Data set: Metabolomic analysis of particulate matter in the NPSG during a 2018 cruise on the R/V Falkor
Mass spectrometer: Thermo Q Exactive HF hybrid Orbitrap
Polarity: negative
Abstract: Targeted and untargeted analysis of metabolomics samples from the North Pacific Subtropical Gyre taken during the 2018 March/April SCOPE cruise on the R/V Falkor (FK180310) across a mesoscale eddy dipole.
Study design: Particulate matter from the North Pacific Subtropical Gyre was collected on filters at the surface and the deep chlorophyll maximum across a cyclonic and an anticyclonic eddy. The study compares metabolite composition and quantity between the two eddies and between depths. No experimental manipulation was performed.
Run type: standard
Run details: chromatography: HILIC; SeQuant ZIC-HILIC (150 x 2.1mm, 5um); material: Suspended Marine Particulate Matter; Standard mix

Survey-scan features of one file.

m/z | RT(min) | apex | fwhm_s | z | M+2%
171.015 | 12.14 | 2.9e5 | 8 | - | -
61.027 | 12.16 | 3.2e5 | 20 | - | -
198.078 | 12.17 | 1.6e5 | 6 | - | -
116.024 | 12.17 | 1.5e5 | 8 | - | -
203.093 | 12.17 | 1.1e5 | 47 | - | -
60.870 | 12.19 | 4.5e5 | 7 | - | -
61.036 | 12.19 | 2.1e5 | 7 | - | -
60.974 | 12.19 | 1.5e5 | 22 | - | -
147.029 | 12.21 | 9.7e5 | 53 | - | -
302.534 | 12.21 | 6.0e5 | 10 | 2 | -
61.017 | 12.21 | 5.3e5 | 28 | - | -
173.008 | 12.21 | 1.7e5 | 48 | - | -
628.045 | 12.21 | 1.2e5 | 12 | - | -
145.051 | 12.22 | 9.1e5 | 4 | - | -
68.013 | 12.22 | 7.9e5 | 5 | - | -
65.013 | 12.22 | 7.4e5 | 6 | - | -
82.029 | 12.22 | 5.9e5 | 8 | - | -
122.035 | 12.22 | 5.2e5 | 7 | - | -
65.997 | 12.22 | 5.0e5 | 9 | - | -
66.009 | 12.22 | 4.9e5 | 4 | - | -
81.045 | 12.22 | 4.7e5 | 4 | - | -
136.051 | 12.22 | 4.6e5 | 11 | - | -
123.055 | 12.22 | 4.2e5 | 6 | - | -
134.035 | 12.22 | 4.0e5 | 8 | - | -
107.024 | 12.22 | 3.8e5 | 11 | - | -
82.040 | 12.22 | 3.8e5 | 5 | - | -
111.055 | 12.22 | 3.7e5 | 7 | - | -
124.051 | 12.22 | 3.6e5 | 8 | - | -
95.024 | 12.22 | 3.3e5 | 6 | - | -
110.035 | 12.22 | 3.0e5 | 7 | - | -
93.008 | 12.22 | 3.0e5 | 6 | - | -
125.035 | 12.22 | 2.7e5 | 13 | - | -
149.046 | 12.22 | 2.7e5 | 6 | - | -
108.019 | 12.22 | 2.6e5 | 9 | - | -
186.078 | 12.22 | 2.3e5 | 7 | - | -
177.077 | 12.22 | 2.3e5 | 19 | - | -
162.067 | 12.22 | 2.3e5 | 8 | - | -
78.958 | 12.25 | 1.4e5 | 4 | - | -
171.138 | 12.25 | 1.3e5 | 81 | - | -
259.119 | 12.25 | 1.3e5 | 43 | - | -
61.017 | 12.27 | 6.1e5 | 5 | - | -
168.990 | 12.27 | 1.4e5 | 16 | - | -
60.870 | 12.28 | 5.5e5 | 7 | - | -
80.916 | 12.28 | 1.1e5 | 9 | - | -
61.027 | 12.30 | 2.9e5 | 45 | - | -
60.967 | 12.31 | 5.8e5 | 8 | - | -
275.125 | 12.31 | 1.5e5 | 9 | - | -
61.036 | 12.33 | 2.2e5 | 15 | - | -
227.280 | 12.34 | 1.9e5 | 61 | - | -
256.947 | 12.34 | 1.3e5 | 16 | - | -
60.979 | 12.34 | 1.2e5 | 7 | - | -
60.983 | 12.37 | 9.5e5 | 5 | - | -
84.008 | 12.40 | 1.1e5 | 15 | - | -
120.056 | 12.42 | 5.7e5 | 9 | - | -
90.009 | 12.42 | 2.1e5 | 11 | - | -
149.046 | 12.42 | 1.9e5 | 5 | - | -
172.062 | 12.42 | 1.9e5 | 10 | - | -
214.080 | 12.42 | 1.8e5 | 17 | - | -
97.040 | 12.43 | 2.2e5 | 7 | - | -
60.870 | 12.45 | 6.3e5 | 9 | - | -
116.927 | 12.45 | 1.8e5 | 24 | - | -
143.070 | 12.46 | 1.4e5 | 77 | - | -
210.059 | 12.48 | 1.3e5 | 35 | - | -
93.033 | 12.49 | 3.0e5 | 342 | - | -
144.056 | 12.52 | 1.8e5 | 39 | - | -
146.071 | 12.52 | 1.5e5 | 28 | - | -
191.056 | 12.52 | 1.3e5 | 13 | - | -
105.045 | 12.54 | 4.2e5 | 8 | - | -
121.040 | 12.54 | 1.9e5 | 27 | - | -
201.077 | 12.54 | 1.5e5 | 49 | - | -
116.024 | 12.54 | 1.3e5 | 13 | - | -
216.089 | 12.54 | 1.2e5 | 11 | - | -
134.981 | 12.55 | 6.8e5 | 41 | - | -
91.029 | 12.57 | 9.3e5 | 6 | - | -
145.051 | 12.57 | 8.3e5 | 6 | - | -
148.051 | 12.57 | 6.7e5 | 6 | - | -
68.013 | 12.57 | 6.2e5 | 6 | - | -
136.051 | 12.57 | 6.0e5 | 6 | - | -
92.024 | 12.57 | 5.9e5 | 12 | - | -
122.035 | 12.57 | 5.1e5 | 13 | - | -
66.009 | 12.57 | 4.8e5 | 6 | - | -
163.062 | 12.57 | 4.6e5 | 10 | - | -
131.035 | 12.57 | 4.2e5 | 6 | - | -
93.008 | 12.57 | 3.3e5 | 5 | - | -
110.035 | 12.57 | 3.0e5 | 9 | - | -
108.019 | 12.57 | 2.5e5 | 13 | - | -
149.046 | 12.57 | 2.0e5 | 15 | - | -
160.051 | 12.57 | 2.0e5 | 14 | - | -
111.019 | 12.57 | 1.8e5 | 24 | - | -
202.073 | 12.57 | 1.7e5 | 24 | - | -
137.035 | 12.57 | 1.5e5 | 13 | - | -
135.055 | 12.57 | 1.3e5 | 16 | - | -
291.109 | 12.59 | 3.9e5 | 13 | - | -
114.019 | 12.59 | 1.6e5 | 24 | - | -
119.024 | 12.59 | 1.3e5 | 18 | - | -
208.950 | 12.59 | 1.1e5 | 28 | - | -
210.059 | 12.62 | 1.2e5 | 15 | - | -
61.009 | 12.63 | 1.9e5 | 58 | - | -
261.041 | 12.65 | 1.7e5 | 13 | - | -
263.912 | 12.65 | 1.2e5 | 7 | - | -
103.003 | 12.68 | 7.2e5 | 28 | - | -
121.051 | 12.68 | 4.9e5 | 5 | - | -
171.067 | 12.68 | 4.1e5 | 6 | - | -
157.051 | 12.68 | 3.8e5 | 8 | - | -
201.077 | 12.68 | 1.6e5 | 5 | - | -
227.277 | 12.68 | 1.6e5 | 8 | - | -
255.233 | 12.69 | 4.0e5 | 256 | - | -
61.017 | 12.69 | 3.6e5 | 11 | - | -
346.872 | 12.69 | 1.5e5 | 43 | - | -
74.024 | 12.69 | 1.5e5 | 17 | - | -
311.897 | 12.71 | 1.4e5 | 27 | - | -
60.974 | 12.71 | 1.3e5 | 7 | - | -
165.019 | 12.72 | 2.9e5 | 15 | - | -
229.012 | 12.74 | 3.0e5 | 20 | - | -
127.039 | 12.74 | 1.6e5 | 37 | - | -
289.130 | 12.74 | 1.3e5 | 15 | - | -
115.003 | 12.74 | 1.2e5 | 31 | - | -
105.935 | 12.74 | 1.1e5 | 11 | - | -
61.002 | 12.75 | 3.6e5 | 5 | - | -
156.942 | 12.75 | 1.2e5 | 50 | - | -
135.982 | 12.75 | 1.2e5 | 31 | - | -
149.962 | 12.77 | 1.4e5 | 77 | - | -
84.008 | 12.78 | 1.6e5 | 10 | - | -
207.953 | 12.83 | 1.2e5 | 10 | - | -
133.013 | 12.84 | 8.8e5 | 11 | - | -
60.974 | 12.86 | 1.6e5 | 24 | - | -
259.023 | 12.87 | 6.5e5 | 22 | - | -
130.040 | 12.90 | 4.7e5 | 6 | - | -
227.280 | 12.90 | 1.9e5 | 10 | - | -
61.017 | 12.92 | 6.2e5 | 8 | - | -
82.029 | 12.93 | 5.1e5 | 8 | - | -
148.051 | 12.93 | 4.7e5 | 5 | - | -
82.040 | 12.93 | 3.1e5 | 4 | - | -
65.997 | 12.93 | 2.9e5 | 3 | - | -
108.019 | 12.93 | 2.7e5 | 3 | - | -
173.082 | 12.93 | 1.7e5 | 5 | - | -
118.040 | 12.95 | 4.8e5 | 6 | - | -
131.035 | 12.95 | 3.9e5 | 13 | - | -
157.051 | 12.95 | 3.7e5 | 10 | - | -
220.179 | 12.95 | 2.6e5 | 64 | - | -
60.974 | 12.95 | 1.8e5 | 5 | - | -
96.056 | 12.95 | 1.4e5 | 12 | - | -
259.119 | 12.96 | 1.3e5 | 6 | - | -
61.010 | 12.98 | 1.3e5 | 11 | - | -
60.967 | 12.99 | 5.0e5 | 10 | - | -
84.008 | 12.99 | 1.2e5 | 21 | - | -
213.073 | 13.01 | 1.5e5 | 18 | - | -
60.979 | 13.03 | 2.1e5 | 27 | - | -
60.957 | 13.03 | 1.9e5 | 8 | - | -
187.062 | 13.03 | 1.6e5 | 17 | - | -
157.015 | 13.03 | 1.4e5 | 15 | - | -
89.023 | 13.03 | 1.1e5 | 15 | - | -
60.983 | 13.04 | 8.8e5 | 7 | - | -
60.967 | 13.06 | 3.7e5 | 10 | - | -
206.952 | 13.09 | 3.6e5 | 183 | - | -
282.020 | 13.09 | 3.1e5 | 10 | - | -
256.947 | 13.10 | 1.5e5 | 15 | - | -
129.091 | 13.10 | 1.5e5 | 163 | - | -
227.276 | 13.15 | 2.1e5 | 10 | - | -
566.052 | 13.16 | 3.6e5 | 9 | 1 | -
60.957 | 13.18 | 2.4e5 | 6 | - | -
61.006 | 13.18 | 1.2e5 | 5 | - | -
233.191 | 13.18 | 1.2e5 | 10 | - | -
118.040 | 13.19 | 4.2e5 | 14 | - | -
133.051 | 13.19 | 3.9e5 | 4 | - | -
186.078 | 13.19 | 2.8e5 | 8 | - | -
587.018 | 13.19 | 1.7e5 | 10 | - | -
60.983 | 13.21 | 9.1e5 | 8 | - | -
81.045 | 13.21 | 4.7e5 | 7 | - | -
65.997 | 13.21 | 3.8e5 | 8 | - | -
121.040 | 13.21 | 2.6e5 | 8 | - | -
137.035 | 13.21 | 1.9e5 | 11 | - | -
114.019 | 13.21 | 1.8e5 | 27 | - | -
146.071 | 13.21 | 1.7e5 | 35 | - | -
215.092 | 13.21 | 1.7e5 | 8 | - | -
216.089 | 13.21 | 1.7e5 | 7 | - | -
187.062 | 13.21 | 1.5e5 | 15 | - | -
134.071 | 13.21 | 1.2e5 | 7 | - | -
60.974 | 13.22 | 1.9e5 | 26 | - | -
111.055 | 13.24 | 3.3e5 | 7 | - | -
202.073 | 13.24 | 1.6e5 | 9 | - | -
166.054 | 13.24 | 1.3e5 | 15 | - | -
208.950 | 13.24 | 1.2e5 | 18 | - | -
311.898 | 13.24 | 1.2e5 | 12 | - | -
66.009 | 13.25 | 8.8e5 | 6 | - | -
65.013 | 13.25 | 8.7e5 | 7 | - | -
92.024 | 13.25 | 7.8e5 | 6 | - | -
68.013 | 13.25 | 7.2e5 | 6 | - | -
148.051 | 13.25 | 7.0e5 | 6 | - | -
136.051 | 13.25 | 5.7e5 | 8 | - | -
82.029 | 13.25 | 5.3e5 | 7 | - | -
122.035 | 13.25 | 5.2e5 | 4 | - | -
134.035 | 13.25 | 5.1e5 | 7 | - | -
163.062 | 13.25 | 5.1e5 | 7 | - | -
131.035 | 13.25 | 5.1e5 | 10 | - | -
120.056 | 13.25 | 4.8e5 | 10 | - | -
110.035 | 13.25 | 4.6e5 | 8 | - | -
171.067 | 13.25 | 4.5e5 | 5 | - | -
95.024 | 13.25 | 4.1e5 | 6 | - | -
150.066 | 13.25 | 4.1e5 | 7 | - | -
107.024 | 13.25 | 4.0e5 | 7 | - | -
159.067 | 13.25 | 4.0e5 | 6 | - | -
82.040 | 13.25 | 4.0e5 | 6 | - | -
108.019 | 13.25 | 3.7e5 | 6 | - | -
175.062 | 13.25 | 3.3e5 | 8 | - | -
147.067 | 13.25 | 3.0e5 | 12 | - | -
189.078 | 13.25 | 2.9e5 | 11 | - | -
138.066 | 13.25 | 2.8e5 | 14 | - | -
86.024 | 13.25 | 2.8e5 | 11 | - | -
177.077 | 13.25 | 2.7e5 | 15 | - | -
149.046 | 13.25 | 2.6e5 | 19 | - | -
124.051 | 13.25 | 2.6e5 | 14 | - | -
93.008 | 13.25 | 2.5e5 | 5 | - | -
160.051 | 13.25 | 2.5e5 | 9 | - | -
162.067 | 13.25 | 2.2e5 | 12 | - | -
125.035 | 13.25 | 2.2e5 | 15 | - | -
99.019 | 13.25 | 2.1e5 | 14 | - | -
172.062 | 13.25 | 2.1e5 | 9 | - | -
146.035 | 13.25 | 2.1e5 | 15 | - | -
111.019 | 13.25 | 2.0e5 | 12 | - | -
97.040 | 13.25 | 1.9e5 | 18 | - | -
116.024 | 13.25 | 1.9e5 | 7 | - | -
161.046 | 13.25 | 1.9e5 | 19 | - | -
69.008 | 13.25 | 1.8e5 | 5 | - | -
164.046 | 13.25 | 1.7e5 | 12 | - | -
173.082 | 13.25 | 1.7e5 | 19 | - | -
119.024 | 13.25 | 1.4e5 | 14 | - | -
219.088 | 13.25 | 1.3e5 | 19 | - | -
203.093 | 13.25 | 1.2e5 | 16 | - | -
139.050 | 13.25 | 1.2e5 | 7 | - | -
96.008 | 13.25 | 1.2e5 | 16 | - | -
156.942 | 13.28 | 1.3e5 | 28 | - | -
60.983 | 13.30 | 7.7e5 | 13 | - | -
134.981 | 13.30 | 7.3e5 | 64 | - | -
60.967 | 13.30 | 4.8e5 | 6 | - | -
346.872 | 13.30 | 1.2e5 | 8 | - | -
157.015 | 13.33 | 1.6e5 | 15 | - | -
233.191 | 13.33 | 1.3e5 | 7 | - | -
89.023 | 13.33 | 1.2e5 | 12 | - | -
60.947 | 13.34 | 2.0e5 | 47 | - | -
362.051 | 13.39 | 6.2e5 | 17 | - | -
150.959 | 13.39 | 1.7e5 | 22 | - | -
152.966 | 13.39 | 1.5e5 | 14 | - | -
189.947 | 13.39 | 1.2e5 | 5 | - | -
61.017 | 13.44 | 5.9e5 | 12 | - | -
60.967 | 13.44 | 4.2e5 | 9 | - | -
226.927 | 13.44 | 2.1e5 | 11 | - | -
71.013 | 13.44 | 1.7e5 | 22 | - | -
367.037 | 13.44 | 1.4e5 | 21 | - | -
190.940 | 13.44 | 1.3e5 | 15 | - | -
171.138 | 13.44 | 1.3e5 | 35 | - | -
114.925 | 13.44 | 1.2e5 | 11 | - | -
105.959 | 13.45 | 1.3e5 | 23 | - | -
187.950 | 13.47 | 2.6e5 | 15 | - | -
61.010 | 13.47 | 1.3e5 | 5 | - | -
108.019 | 13.48 | 1.6e5 | 11 | - | -
60.870 | 13.50 | 6.2e5 | 15 | - | -
207.953 | 13.50 | 1.1e5 | 8 | - | -
171.991 | 13.54 | 2.0e5 | 12 | - | -
208.950 | 13.54 | 1.3e5 | 13 | - | -
61.027 | 13.56 | 2.6e5 | 27 | - | -
124.980 | 13.57 | 1.3e5 | 8 | - | -
135.970 | 13.57 | 1.2e5 | 20 | - | -
168.980 | 13.59 | 1.2e5 | 11 | - | -
213.073 | 13.60 | 1.5e5 | 15 | - | -
210.059 | 13.62 | 1.3e5 | 20 | - | -
149.008 | 13.63 | 2.1e5 | 26 | - | -
223.046 | 13.63 | 1.7e5 | 5 | - | -
60.974 | 13.63 | 1.4e5 | 28 | - | -
60.975 | 13.69 | 1.5e5 | 5 | - | -
120.056 | 13.71 | 9.8e5 | 4 | - | -
105.045 | 13.71 | 9.6e5 | 4 | - | -
82.029 | 13.71 | 9.5e5 | 5 | - | -
131.035 | 13.71 | 9.3e5 | 5 | - | -
134.035 | 13.71 | 9.0e5 | 4 | - | -
66.009 | 13.71 | 8.1e5 | 11 | - | -
157.051 | 13.71 | 7.8e5 | 5 | - | -
130.040 | 13.71 | 7.4e5 | 4 | - | -
121.051 | 13.71 | 7.3e5 | 14 | - | -
133.051 | 13.71 | 7.2e5 | 4 | - | -
150.066 | 13.71 | 6.9e5 | 4 | - | -
118.040 | 13.71 | 6.8e5 | 5 | - | -
171.067 | 13.71 | 6.8e5 | 4 | - | -
107.024 | 13.71 | 6.5e5 | 5 | - | -
123.055 | 13.71 | 6.1e5 | 5 | - | -
147.067 | 13.71 | 5.9e5 | 5 | - | -
65.997 | 13.71 | 5.8e5 | 16 | - | -
108.019 | 13.71 | 5.7e5 | 9 | - | -
159.067 | 13.71 | 5.6e5 | 5 | - | -
186.078 | 13.71 | 5.6e5 | 4 | - | -
82.040 | 13.71 | 5.6e5 | 7 | - | -
95.024 | 13.71 | 5.3e5 | 4 | - | -
175.062 | 13.71 | 4.8e5 | 14 | - | -
162.067 | 13.71 | 4.8e5 | 4 | - | -
110.035 | 13.71 | 4.8e5 | 5 | - | -
149.046 | 13.71 | 4.6e5 | 7 | - | -
124.051 | 13.71 | 4.5e5 | 7 | - | -
202.073 | 13.71 | 4.3e5 | 3 | - | -
187.062 | 13.71 | 4.3e5 | 4 | - | -
111.055 | 13.71 | 4.2e5 | 5 | - | -
177.077 | 13.71 | 4.1e5 | 5 | - | -
138.066 | 13.71 | 3.8e5 | 15 | - | -
121.040 | 13.71 | 3.8e5 | 16 | - | -
146.035 | 13.71 | 3.7e5 | 10 | - | -
116.024 | 13.71 | 3.5e5 | 9 | - | -
172.062 | 13.71 | 3.5e5 | 5 | - | -
125.035 | 13.71 | 3.3e5 | 10 | - | -
173.046 | 13.71 | 3.2e5 | 5 | - | -
173.082 | 13.71 | 3.2e5 | 4 | - | -
144.056 | 13.71 | 3.1e5 | 13 | - | -
160.051 | 13.71 | 3.0e5 | 7 | - | -
205.072 | 13.71 | 2.8e5 | 5 | - | -
198.078 | 13.71 | 2.8e5 | 5 | - | -
99.019 | 13.71 | 2.8e5 | 5 | - | -
111.019 | 13.71 | 2.7e5 | 14 | - | -
161.046 | 13.71 | 2.7e5 | 14 | - | -
137.035 | 13.71 | 2.6e5 | 13 | - | -
97.040 | 13.71 | 2.6e5 | 11 | - | -
134.071 | 13.71 | 2.5e5 | 9 | - | -
150.030 | 13.71 | 2.5e5 | 10 | - | -
216.089 | 13.71 | 2.4e5 | 9 | - | -
75.008 | 13.71 | 2.4e5 | 26 | - | -
139.050 | 13.71 | 2.4e5 | 8 | - | -
164.046 | 13.71 | 2.3e5 | 7 | - | -
185.082 | 13.71 | 2.3e5 | 7 | - | -
210.078 | 13.71 | 2.2e5 | 12 | - | -
203.093 | 13.71 | 2.2e5 | 10 | - | -
120.019 | 13.71 | 2.2e5 | 7 | - | -
152.046 | 13.71 | 2.0e5 | 10 | - | -
190.073 | 13.71 | 2.0e5 | 10 | - | -
96.008 | 13.71 | 1.9e5 | 7 | - | -
201.077 | 13.71 | 1.9e5 | 10 | - | -
113.034 | 13.71 | 1.5e5 | 10 | - | -
108.056 | 13.71 | 1.3e5 | 10 | - | -
166.054 | 13.72 | 1.4e5 | 10 | - | -
125.899 | 13.72 | 1.2e5 | 29 | - | -
90.009 | 13.74 | 4.0e5 | 6 | - | -
91.021 | 13.74 | 2.1e5 | 83 | - | -
102.027 | 13.74 | 1.3e5 | 10 | - | -
60.870 | 13.75 | 6.3e5 | 15 | - | -
100.984 | 13.77 | 2.6e5 | 13 | - | -
61.036 | 13.78 | 2.3e5 | 7 | - | -
252.921 | 13.78 | 1.7e5 | 5 | - | -
176.932 | 13.80 | 2.0e5 | 4 | - | -
210.908 | 13.80 | 2.0e5 | 4 | - | -
61.017 | 13.83 | 8.2e5 | 17 | - | -
60.957 | 13.83 | 3.0e5 | 61 | - | -
95.983 | 13.88 | 8.9e5 | 9 | - | -
97.009 | 13.88 | 7.1e5 | 9 | - | -
336.834 | 13.88 | 6.9e5 | 21 | - | -
434.801 | 13.88 | 6.6e5 | 16 | - | -
81.952 | 13.88 | 4.0e5 | 12 | - | -
95.951 | 13.88 | 3.6e5 | 15 | - | -
236.938 | 13.88 | 3.3e5 | 6 | - | -
176.997 | 13.89 | 8.0e5 | 14 | - | -
317.861 | 13.89 | 5.4e5 | 14 | - | -
332.838 | 13.89 | 5.3e5 | 13 | - | -
434.815 | 13.89 | 5.3e5 | 14 | - | -
96.909 | 13.89 | 4.6e5 | 9 | - | -
227.279 | 13.89 | 4.5e5 | 19 | - | -
60.967 | 13.89 | 4.3e5 | 7 | - | -
96.888 | 13.89 | 3.1e5 | 14 | - | -
338.831 | 13.89 | 3.0e5 | 22 | - | -
97.047 | 13.89 | 3.0e5 | 9 | - | -
318.857 | 13.91 | 6.9e5 | 14 | - | -
103.998 | 13.91 | 3.5e5 | 22 | - | -
198.918 | 13.91 | 3.1e5 | 17 | - | -
60.947 | 13.91 | 2.8e5 | 17 | - | -
96.714 | 13.92 | 9.3e5 | 10 | - | -
117.018 | 13.92 | 7.1e5 | 24 | - | -
414.829 | 13.92 | 4.0e5 | 11 | - | -
115.075 | 13.92 | 3.0e5 | 50 | - | -
510.799 | 13.92 | 3.0e5 | 10 | - | -
97.205 | 13.94 | 9.2e5 | 11 | - | -
292.895 | 13.94 | 5.4e5 | 11 | - | -
198.927 | 13.95 | 2.3e5 | 8 | - | -
534.766 | 13.97 | 5.2e5 | 12 | - | -
227.274 | 13.97 | 3.3e5 | 19 | - | -
352.812 | 13.97 | 3.0e5 | 11 | - | -
435.801 | 13.97 | 2.8e5 | 15 | - | -
61.036 | 13.97 | 2.7e5 | 9 | - | -
91.021 | 13.97 | 2.0e5 | 4 | - | -
65.013 | 13.98 | 5.6e5 | 6 | - | -
107.043 | 13.98 | 3.6e5 | 5 | - | -
124.051 | 13.98 | 3.6e5 | 7 | - | -
436.798 | 13.98 | 2.8e5 | 15 | - | -
344.040 | 14.00 | 7.2e5 | 14 | - | -
115.039 | 14.00 | 2.0e5 | 25 | - | -
105.045 | 14.04 | 4.5e5 | 6 | - | -
171.067 | 14.04 | 3.6e5 | 7 | - | -
336.846 | 14.04 | 2.7e5 | 22 | - | -
66.009 | 14.04 | 2.3e5 | 5 | - | -
132.056 | 14.06 | 9.2e5 | 8 | - | -
249.970 | 14.06 | 1.8e5 | 33 | - | -
60.870 | 14.07 | 7.2e5 | 9 | - | -
60.967 | 14.07 | 3.1e5 | 5 | - | -
199.170 | 14.07 | 2.4e5 | 50 | - | -
97.965 | 14.07 | 1.6e5 | 6 | - | -
61.115 | 14.09 | 8.0e5 | 26 | - | -
143.107 | 14.09 | 2.6e5 | 17 | - | -
